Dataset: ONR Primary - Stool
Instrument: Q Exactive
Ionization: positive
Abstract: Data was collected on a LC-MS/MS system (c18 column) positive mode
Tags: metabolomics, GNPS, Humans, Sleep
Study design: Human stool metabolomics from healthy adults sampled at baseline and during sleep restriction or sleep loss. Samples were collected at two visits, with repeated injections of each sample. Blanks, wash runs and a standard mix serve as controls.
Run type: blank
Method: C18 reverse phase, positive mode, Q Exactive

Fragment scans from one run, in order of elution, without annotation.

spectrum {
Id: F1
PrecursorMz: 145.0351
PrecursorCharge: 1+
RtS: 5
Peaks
122.0192:100
84.9597:24
121.9659:10
97.0076:8
102.9702:3
116.9662:2
120.9810:2
62.9294:2
}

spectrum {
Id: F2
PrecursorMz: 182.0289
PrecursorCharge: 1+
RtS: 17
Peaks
159.0132:100
116.9659:22
130.9817:14
144.9975:11
113.9632:8
156.9977:4
131.9531:3
72.9375:3
160.0138:3
131.9741:3
148.9756:2
}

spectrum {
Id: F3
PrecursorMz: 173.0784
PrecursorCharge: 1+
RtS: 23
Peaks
173.0785:100
93.0571:39
149.9406:33
131.9741:20
116.9663:18
90.9033:9
131.9303:7
130.9822:6
150.0166:6
128.9505:5
72.0448:5
70.9244:5
}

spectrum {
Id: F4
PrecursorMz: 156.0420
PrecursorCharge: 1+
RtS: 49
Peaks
156.0421:100
72.9374:73
113.9635:62
115.9644:29
131.9739:29
90.9477:28
74.0967:21
73.9377:9
74.9378:9
133.9746:8
132.9584:7
114.9661:7
108.9584:6
91.9480:5
130.0635:5
132.9751:5
142.9671:5
95.0848:4
83.9296:4
105.0597:3
}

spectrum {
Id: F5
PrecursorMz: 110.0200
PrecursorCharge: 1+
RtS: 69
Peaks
87.0042:100
96.0095:13
67.0545:9
72.9374:9
105.0033:7
86.0064:4
97.0092:3
81.0334:2
55.0547:2
83.0604:2
81.0700:2
69.9345:2
88.0042:2
}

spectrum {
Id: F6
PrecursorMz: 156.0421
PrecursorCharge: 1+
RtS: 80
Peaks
156.0422:100
113.9637:60
72.9375:56
131.9743:37
90.9477:24
115.9640:22
74.0967:16
130.0630:8
74.9378:8
133.9747:8
114.9664:7
132.9747:6
73.9380:5
132.9587:5
108.9581:5
}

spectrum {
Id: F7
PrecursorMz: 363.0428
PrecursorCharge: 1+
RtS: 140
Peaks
353.0589:100
363.0433:41
335.0482:37
208.0392:28
226.0505:12
354.0628:8
317.0369:7
180.0442:4
84.9599:4
198.0551:3
268.2163:2
102.0901:2
289.7508:2
289.0985:2
198.0841:2
}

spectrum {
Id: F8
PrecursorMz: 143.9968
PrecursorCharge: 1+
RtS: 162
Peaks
84.9598:100
122.0193:54
102.9702:26
120.0235:13
120.9807:8
97.0075:8
121.9661:6
134.0126:4
56.9653:4
78.9973:2
88.0233:2
}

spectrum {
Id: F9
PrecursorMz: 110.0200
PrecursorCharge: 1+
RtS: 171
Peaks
87.0040:100
96.0092:16
67.0546:9
97.0095:7
88.0042:6
77.9990:3
81.0698:3
105.0029:3
72.9373:2
}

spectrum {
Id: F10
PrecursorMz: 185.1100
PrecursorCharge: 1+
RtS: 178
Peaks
84.9597:100
162.0071:33
143.9971:11
134.0125:9
102.9699:8
140.1050:5
161.0194:5
62.0712:4
51.9766:3
}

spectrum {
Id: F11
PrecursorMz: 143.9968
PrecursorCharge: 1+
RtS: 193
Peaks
84.9598:100
122.0192:61
102.9702:22
120.0235:17
97.0076:12
120.9807:12
121.9661:9
134.0123:5
79.0180:2
}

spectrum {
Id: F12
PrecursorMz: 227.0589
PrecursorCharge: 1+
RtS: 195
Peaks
227.0585:100
189.0438:45
171.0328:12
209.0480:12
}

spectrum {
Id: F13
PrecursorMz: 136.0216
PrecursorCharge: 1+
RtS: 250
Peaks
136.0216:100
91.0543:4
76.9282:3
79.0544:3
107.0853:3
67.0545:2
94.8996:2
}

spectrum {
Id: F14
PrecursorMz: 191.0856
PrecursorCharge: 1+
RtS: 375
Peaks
191.0854:100
167.9512:17
135.1162:5
149.0234:3
123.1401:3
143.0217:3
50.9517:3
}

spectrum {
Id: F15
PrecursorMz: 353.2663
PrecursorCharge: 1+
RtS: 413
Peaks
353.2662:100
230.1395:13
80.9480:10
104.0159:7
}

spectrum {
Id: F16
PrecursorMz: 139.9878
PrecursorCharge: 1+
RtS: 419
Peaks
116.9718:100
74.0967:45
57.9353:17
56.9653:11
98.9614:8
72.9374:6
114.0888:4
113.9633:4
98.9842:3
139.9874:3
116.0019:3
67.9352:3
131.9740:2
56.9426:2
134.0124:2
90.9477:2
}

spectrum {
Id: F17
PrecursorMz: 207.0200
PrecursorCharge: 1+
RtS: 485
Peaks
115.9640:100
133.9746:36
184.0014:11
80.9480:6
165.9902:6
165.1127:5
116.9718:5
113.9635:4
124.0865:3
148.0866:3
}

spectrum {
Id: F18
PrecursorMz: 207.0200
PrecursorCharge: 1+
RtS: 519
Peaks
115.9640:100
133.9746:38
184.0013:11
165.1136:8
165.9911:7
113.9639:5
116.9717:4
148.0870:3
156.9905:3
124.0870:3
80.9480:3
83.0604:2
166.0978:2
}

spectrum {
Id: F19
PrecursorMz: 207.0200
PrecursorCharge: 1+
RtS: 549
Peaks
115.9641:100
133.9746:41
184.0016:15
165.9910:7
165.1135:7
116.9717:4
156.9906:4
124.0869:3
148.0865:3
113.9633:2
}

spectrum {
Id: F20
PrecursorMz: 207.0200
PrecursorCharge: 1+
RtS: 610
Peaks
115.9641:100
133.9747:37
184.0022:12
116.9718:6
165.9909:3
}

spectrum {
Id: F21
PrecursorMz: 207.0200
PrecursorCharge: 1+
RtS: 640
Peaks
115.9641:100
133.9746:42
184.0017:10
165.9911:7
116.9723:2
}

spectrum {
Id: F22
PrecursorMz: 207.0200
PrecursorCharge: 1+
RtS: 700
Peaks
115.9641:100
133.9747:38
184.0019:12
116.9717:3
165.9916:2
}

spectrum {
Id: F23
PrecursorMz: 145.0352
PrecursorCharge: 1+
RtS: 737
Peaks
122.0193:100
121.9662:51
84.9599:18
97.0076:10
62.9295:10
103.9555:4
102.9703:4
140.0298:3
}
